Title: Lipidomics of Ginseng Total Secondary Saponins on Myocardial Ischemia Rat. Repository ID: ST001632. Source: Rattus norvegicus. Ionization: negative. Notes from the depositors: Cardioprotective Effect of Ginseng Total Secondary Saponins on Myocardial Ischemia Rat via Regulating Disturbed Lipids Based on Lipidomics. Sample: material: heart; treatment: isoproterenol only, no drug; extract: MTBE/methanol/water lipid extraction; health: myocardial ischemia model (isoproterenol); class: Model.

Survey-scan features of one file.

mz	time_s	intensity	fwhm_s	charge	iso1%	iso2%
992.662	822	6.7e3	4	-	-	-
927.651	822	3.6e3	9	-	-	-
693.648	822	2.6e3	7	-	-	-
1189.720	822	2.6e3	19	-	-	-
1025.255	824	1.1e4	5	1	90	58
718.616	824	8.8e3	8	1	39	-
826.633	824	7.7e3	8	1	37	-
700.605	824	6.7e3	8	1	56	-
1083.765	824	4.8e3	6	-	-	-
1163.751	824	4.5e3	24	-	-	-
940.798	824	3.3e3	6	1	77	-
940.647	824	3.1e3	17	-	-	-
705.596	824	3.0e3	4	1	62	-
774.527	824	2.5e3	8	-	-	-
771.638	825	1.3e4	8	1	44	-
942.684	825	7.0e3	7	-	-	-
846.658	825	4.4e3	6	1	47	-
762.515	825	2.9e3	14	-	-	-
760.663	825	2.2e3	8	-	-	-
828.693	826	4.7e3	5	-	-	-
993.718	826	2.9e3	8	-	-	-
788.545	826	2.1e3	14	-	-	-
683.526	826	1.5e3	9	-	-	-
966.662	827	2.3e3	20	-	-	-
685.609	827	2.2e3	5	-	-	-
1052.769	827	2.0e3	5	-	-	-
951.677	827	1.6e3	5	-	-	-
929.695	828	6.3e3	5	-	-	-
733.647	828	3.4e3	8	1	51	-
828.568	828	2.7e3	14	-	-	-
833.611	828	2.5e3	22	-	-	-
790.582	828	2.0e3	7	-	-	-
794.571	828	2.0e3	19	-	-	-
835.531	828	2.0e3	33	-	-	-
858.704	829	1.4e4	5	-	-	-
779.598	829	9.7e3	5	1	65	-
436.853	829	4.6e3	7	-	-	-
926.687	829	3.9e3	12	-	-	-
957.668	829	3.5e3	5	-	-	-
890.697	829	3.4e3	5	-	-	-
666.641	829	2.3e3	18	-	-	-
1190.728	829	1.8e3	12	-	-	-
712.646	830	1.2e4	8	1	61	-
1009.682	830	7.6e3	8	1	52	-
671.563	830	3.3e3	5	-	-	-
780.633	830	1.6e3	10	-	-	-
828.554	831	1.1e4	19	-	-	-
873.683	831	4.0e3	7	-	-	-
863.678	831	3.8e3	7	-	-	-
724.646	831	3.2e3	4	-	-	-
1077.672	831	2.4e3	7	-	-	-
634.615	832	1.3e4	7	1	40	-
713.574	832	1.2e4	7	1	56	-
706.615	832	6.8e3	5	1	40	-
870.705	832	6.3e3	8	1	51	-
696.606	832	4.8e3	5	-	-	-
745.646	832	4.3e3	5	1	41	-
723.625	832	3.6e3	5	1	67	-
774.623	832	3.2e3	5	-	-	-
688.605	832	3.2e3	5	-	-	-
681.594	832	1.6e3	5	-	-	-
1028.770	833	6.7e3	7	1	50	-
765.605	833	2.6e3	5	-	-	-
712.577	833	2.5e3	8	-	-	-
899.583	833	1.8e3	14	-	-	-
890.685	834	9.9e3	7	1	48	-
939.642	834	5.3e3	19	-	-	-
1059.765	834	4.8e3	9	1	68	-
739.589	834	4.8e3	8	1	53	-
814.633	834	2.7e3	4	-	-	-
1192.788	834	2.3e3	15	-	-	-
958.672	834	2.1e3	8	-	-	-
413.279	834	1.5e3	11	-	-	-
873.611	834	1.0e3	11	-	-	-
709.542	836	2.0e3	13	-	-	-
967.665	836	1.6e3	14	-	-	-
826.538	836	1.3e3	9	-	-	-
854.578	837	7.8e3	19	-	-	-
983.733	837	3.4e3	7	-	-	-
900.715	838	5.5e3	8	-	-	-
805.409	838	4.4e3	16	-	-	-
791.490	838	4.1e3	42	-	-	-
1077.738	838	2.8e3	9	1	100	-
918.494	838	2.7e3	11	-	-	-
744.423	838	1.2e3	7	-	-	-
682.635	839	7.0e3	4	1	30	-
742.499	839	3.1e3	20	-	-	-
875.725	839	1.9e3	7	-	-	-
678.641	840	5.4e3	8	-	-	-
838.594	840	4.1e3	75	-	-	-
885.467	840	2.4e3	28	-	-	-
1103.754	840	2.1e3	9	-	-	-
1165.769	841	4.0e3	10	1	62	-
834.528	841	3.4e3	48	-	-	-
829.580	841	1.6e3	37	-	-	-
748.663	842	2.4e3	7	-	-	-
870.548	842	2.3e3	28	-	-	-
720.631	843	6.8e3	8	1	53	-
830.611	844	1.1e4	4	1	49	-
955.711	844	8.5e3	7	1	55	21
702.621	844	5.6e3	7	1	52	-
896.637	844	4.8e3	5	-	-	-
778.597	844	4.7e3	4	1	62	-
752.594	844	4.1e3	4	-	-	-
738.661	844	3.9e3	7	-	-	-
748.626	844	3.2e3	7	-	-	-
776.542	844	2.5e3	9	-	-	-
884.720	845	3.5e3	4	1	51	-
942.813	845	3.1e3	8	-	-	-
828.578	845	2.7e3	14	-	-	-
850.560	846	1.8e3	70	-	-	-
904.575	849	2.6e3	47	-	-	-
600.390	849	2.4e3	27	-	-	-
852.577	849	1.8e3	24	-	-	-
1100.276	850	7.0e3	5	1	61	41
1099.276	850	6.1e3	4	-	-	-
1030.787	850	2.3e3	11	-	-	-
686.623	852	2.2e3	5	-	-	-
713.642	852	2.0e3	5	-	-	-
1004.770	854	3.1e3	16	-	-	-
899.585	854	1.4e3	7	-	-	-
725.641	855	6.8e3	7	1	43	-
698.623	855	6.4e3	7	1	53	-
985.750	855	6.2e3	7	-	-	-
805.410	855	5.0e3	21	1	43	-
776.638	855	4.1e3	5	-	-	-
923.584	855	2.2e3	44	-	-	-
747.662	856	3.9e3	5	-	-	-
725.509	856	3.2e3	27	-	-	-
662.647	856	2.1e3	5	-	-	-
918.495	856	2.1e3	33	-	-	-
856.599	856	1.6e3	11	-	-	-
413.279	856	1.4e3	8	-	-	-
1037.782	858	1.2e4	7	1	58	28
418.294	858	8.3e2	15	-	-	-
677.497	860	2.2e3	15	-	-	-
762.516	860	1.9e3	10	-	-	-
836.566	860	1.4e3	12	-	-	-
854.579	862	6.7e3	26	-	-	-
828.579	862	2.2e3	26	-	-	-
1187.753	862	1.3e3	8	-	-	-
829.558	864	4.0e3	23	-	-	-
940.646	866	2.5e3	17	-	-	-
680.656	866	2.4e3	4	-	-	-
894.549	867	2.7e3	16	-	-	-
852.576	867	1.6e3	7	-	-	-
829.580	868	1.5e3	26	-	-	-
722.667	869	1.2e4	7	1	41	-
738.508	869	1.6e3	17	-	-	-
762.514	872	1.7e3	7	-	-	-
940.647	874	2.4e3	16	-	-	-
806.414	874	1.9e3	8	-	-	-
1013.782	878	1.2e4	8	1	62	22
1107.786	879	1.7e3	7	-	-	-
1039.798	880	7.9e3	9	1	74	34
878.593	883	1.9e3	5	-	-	-
870.548	884	1.8e3	26	-	-	-
885.551	885	2.3e3	23	-	-	-
902.515	886	1.6e3	12	-	-	-
872.564	887	1.7e3	13	-	-	-
1186.741	890	2.6e3	10	-	-	-
835.530	890	2.3e3	7	-	-	-
738.508	891	1.8e3	14	-	-	-
924.509	891	1.2e3	9	-	-	-
923.583	892	1.2e3	8	-	-	-
899.582	895	2.2e3	15	-	-	-
833.611	895	1.9e3	12	-	-	-
600.389	899	2.0e3	21	-	-	-
723.477	901	6.7e3	15	2	75	-
805.408	901	4.3e3	16	-	-	-
855.578	901	2.0e3	21	-	-	-
829.556	902	3.8e3	15	-	-	-
854.577	904	8.5e3	16	-	-	-
806.412	904	2.5e3	7	-	-	-
741.495	906	1.0e4	19	1	25	-
966.660	906	2.1e3	19	-	-	-
918.493	907	2.7e3	14	-	-	-
828.570	907	2.3e3	10	-	-	-
791.488	910	2.6e3	11	-	-	-
899.583	910	1.2e3	9	-	-	-
940.644	911	1.8e3	14	-	-	-
810.525	912	1.4e3	13	-	-	-
923.582	913	1.8e3	15	-	-	-
791.541	914	1.2e3	9	-	-	-
828.575	921	2.2e3	17	-	-	-
925.750	922	2.6e3	7	-	-	-
885.466	923	2.1e3	10	-	-	-
747.565	928	1.1e3	5	-	-	-
791.489	932	2.4e3	7	-	-	-
725.508	936	1.9e3	17	-	-	-
828.553	937	4.8e3	23	-	-	-
804.745	937	2.5e3	9	-	-	-
723.980	938	1.9e3	10	2	92	-
853.577	939	1.0e4	17	1	43	-
939.642	940	2.7e3	16	-	-	-
904.574	940	2.7e3	28	-	-	-
805.409	940	2.5e3	13	-	-	-
836.564	940	1.4e3	15	-	-	-
829.558	943	2.7e3	10	-	-	-
901.752	951	4.2e3	8	1	64	-
